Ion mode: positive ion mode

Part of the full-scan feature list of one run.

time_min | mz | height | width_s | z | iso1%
3.34 | 416.154 | 3.2e2 | 3 | - | -
3.34 | 254.105 | 2.4e2 | 4 | - | -
3.34 | 907.245 | 2.3e2 | 3 | 1 | 39
3.34 | 494.106 | 2.3e2 | 2 | 1 | 20
3.34 | 548.025 | 2.1e2 | 3 | - | -
3.42 | 207.062 | 2.7e2 | 4 | - | -
3.60 | 277.163 | 3.0e2 | 3 | - | -
3.72 | 773.191 | 4.2e2 | 3 | 1 | 37
3.72 | 433.102 | 2.5e2 | 4 | 1 | 32
3.73 | 741.200 | 1.5e3 | 3 | 1 | 37
3.73 | 595.148 | 3.9e2 | 3 | - | -
3.73 | 440.141 | 1.7e2 | 3 | - | -
3.81 | 440.030 | 3.1e2 | 4 | - | -
3.81 | 795.207 | 2.0e2 | 2 | 1 | 37
3.81 | 404.145 | 1.7e2 | 3 | - | -
3.81 | 827.145 | 1.6e2 | 3 | 1 | 46
3.82 | 225.073 | 8.8e2 | 3 | - | -
3.82 | 208.071 | 2.8e2 | 3 | - | -
3.82 | 386.113 | 2.4e2 | 2 | - | -
3.82 | 635.137 | 2.3e2 | 3 | - | -
3.82 | 441.039 | 2.1e2 | 3 | 1 | 23
3.82 | 665.099 | 2.0e2 | 3 | - | -
3.82 | 411.079 | 2.0e2 | 3 | 1 | 20
3.82 | 224.067 | 1.7e2 | 4 | - | -
3.82 | 425.077 | 1.7e2 | 3 | 1 | 23
3.84 | 919.093 | 1.8e2 | 2 | - | -
3.86 | 399.113 | 9.7e2 | 3 | 1 | 24
3.86 | 237.067 | 7.5e2 | 3 | - | -
3.86 | 160.074 | 5.0e2 | 3 | - | -
3.86 | 532.986 | 2.0e2 | 3 | 1 | 32
3.86 | 877.165 | 1.7e2 | 2 | - | -
3.88 | 757.197 | 2.3e2 | 3 | 1 | 35
3.90 | 193.124 | 4.3e2 | 3 | - | -
3.93 | 524.126 | 3.8e2 | 3 | 1 | 26
3.96 | 741.201 | 1.6e2 | 3 | 1 | 42
3.97 | 757.196 | 2.0e3 | 3 | 1 | 38
3.97 | 404.147 | 4.0e2 | 3 | 1 | 26
3.97 | 225.074 | 3.3e2 | 4 | - | -
3.97 | 425.077 | 1.6e2 | 3 | - | -
3.97 | 440.030 | 1.6e2 | 3 | - | -
